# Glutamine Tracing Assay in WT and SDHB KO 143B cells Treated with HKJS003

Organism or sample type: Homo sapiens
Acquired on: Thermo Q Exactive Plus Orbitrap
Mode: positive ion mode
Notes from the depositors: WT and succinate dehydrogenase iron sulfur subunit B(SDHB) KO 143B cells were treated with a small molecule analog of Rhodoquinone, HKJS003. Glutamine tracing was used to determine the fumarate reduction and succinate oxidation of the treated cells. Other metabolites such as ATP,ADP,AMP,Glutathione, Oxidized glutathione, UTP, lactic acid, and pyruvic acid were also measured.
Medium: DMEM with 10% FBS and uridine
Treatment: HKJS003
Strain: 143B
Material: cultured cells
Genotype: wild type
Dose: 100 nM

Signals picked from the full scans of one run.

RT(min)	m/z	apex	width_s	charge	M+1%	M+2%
9.67	235.005	4.2e4	11	-	-	-
9.67	139.988	4.1e4	10	-	-	-
9.67	460.825	4.0e4	9	-	-	-
9.67	214.180	3.8e4	16	-	-	-
9.67	183.102	3.1e4	16	-	-	-
9.69	245.057	5.1e5	16	1	9	-
9.69	88.022	4.8e5	14	-	-	-
9.69	278.995	4.3e5	16	-	-	-
9.69	320.021	4.3e5	17	-	-	-
9.69	155.129	3.7e5	181	-	-	-
9.69	131.118	3.1e5	20	-	-	-
9.69	280.990	2.1e5	16	-	-	-
9.69	322.016	2.0e5	16	-	-	-
9.69	321.018	1.5e5	14	-	-	-
9.69	140.011	1.0e5	20	-	-	-
9.69	279.992	1.0e5	16	-	-	-
9.69	171.006	8.2e4	10	-	-	-
9.69	239.070	7.7e4	13	-	-	-
9.69	160.043	7.6e4	14	-	-	-
9.69	256.928	7.3e4	20	-	-	-
9.69	116.098	5.1e4	11	-	-	-
9.69	398.953	4.9e4	17	-	-	-
9.69	208.133	4.6e4	14	-	-	-
9.69	206.154	3.6e4	27	-	-	-
9.69	154.098	3.5e4	10	-	-	-
9.69	100.022	2.8e4	16	-	-	-
9.72	262.140	2.4e5	13	-	-	-
9.72	133.125	1.3e5	17	-	-	-
9.72	357.934	1.3e5	24	-	-	-
9.72	184.082	7.8e4	16	-	-	-
9.72	377.969	6.8e4	14	-	-	-
9.72	396.861	5.6e4	17	-	-	-
9.72	118.091	4.6e4	22	-	-	-
9.72	475.947	3.9e4	9	-	-	-
9.72	282.987	3.6e4	9	-	-	-
9.72	141.066	3.5e4	13	-	-	-
9.72	418.843	3.2e4	13	-	-	-
9.72	117.067	2.6e4	20	-	-	-
9.74	306.095	2.1e5	22	-	-	-
9.74	378.967	1.1e5	16	-	-	-
9.74	304.162	1.0e5	13	-	-	-
9.74	312.105	7.8e4	81	-	-	-
9.74	236.165	3.9e4	16	-	-	-
9.76	243.027	3.3e5	19	-	-	-
9.76	152.071	4.9e4	17	-	-	-
9.76	87.100	4.5e4	29	-	-	-
9.76	152.074	3.8e4	20	-	-	-
9.76	180.139	3.8e4	26	-	-	-
9.76	163.076	3.8e4	19	-	-	-
9.76	172.147	3.1e4	13	-	-	-
9.79	316.127	3.5e5	12	-	-	-
9.79	261.037	1.7e5	13	-	-	-
9.79	310.113	1.5e5	12	-	-	-
9.79	167.154	1.4e5	153	-	-	-
9.79	297.120	1.1e5	12	-	-	-
9.79	311.110	7.6e4	12	-	-	-
9.79	184.065	7.4e4	7	-	-	-
9.79	278.910	7.1e4	10	-	-	-
9.79	298.116	5.9e4	17	-	-	-
9.79	225.016	5.6e4	14	-	-	-
9.79	380.858	5.4e4	9	-	-	-
9.79	377.229	4.3e4	20	-	-	-
9.79	262.907	4.1e4	9	-	-	-
9.79	108.057	3.8e4	7	-	-	-
9.79	131.156	3.5e4	10	-	-	-
9.79	70.049	3.0e4	24	-	-	-
9.81	273.037	2.2e5	13	-	-	-
9.81	116.053	4.6e4	196	-	-	-
9.81	464.084	3.7e4	7	-	-	-
9.81	87.045	3.6e4	17	-	-	-
9.81	174.113	3.6e4	46	-	-	-
9.81	137.108	3.5e4	45	-	-	-
9.81	133.101	2.9e4	13	-	-	-
9.81	123.092	2.8e4	12	-	-	-
9.84	258.663	9.8e4	19	-	-	-
9.84	219.006	9.6e4	12	-	-	-
9.84	211.096	7.7e4	13	-	-	-
9.84	237.016	5.2e4	9	-	-	-
9.84	133.086	3.7e4	17	-	-	-
9.84	178.036	3.6e4	22	-	-	-
9.84	129.055	3.0e4	12	-	-	-
9.84	281.173	3.0e4	9	-	-	-
9.84	150.078	2.9e4	17	-	-	-
9.86	205.082	1.9e5	14	-	-	-
9.86	276.156	1.8e5	14	-	-	-
9.86	210.099	9.0e4	16	-	-	-
9.86	725.926	7.8e4	14	-	-	-
9.86	336.105	6.1e4	12	-	-	-
9.86	130.164	5.5e4	32	-	-	-
9.86	118.091	4.7e4	14	-	-	-
9.88	627.949	1.8e5	17	1	45	30
9.88	97.029	1.3e5	6	-	-	-
9.88	309.095	1.0e5	40	-	-	-
9.88	137.059	6.6e4	45	-	-	-
9.88	213.094	4.8e4	25	-	-	-
9.88	152.082	4.2e4	23	-	-	-
9.88	89.068	3.6e4	7	-	-	-
9.88	139.053	3.0e4	7	-	-	-
9.91	571.000	4.4e5	14	1	33	31
9.91	510.994	3.8e5	14	1	32	-
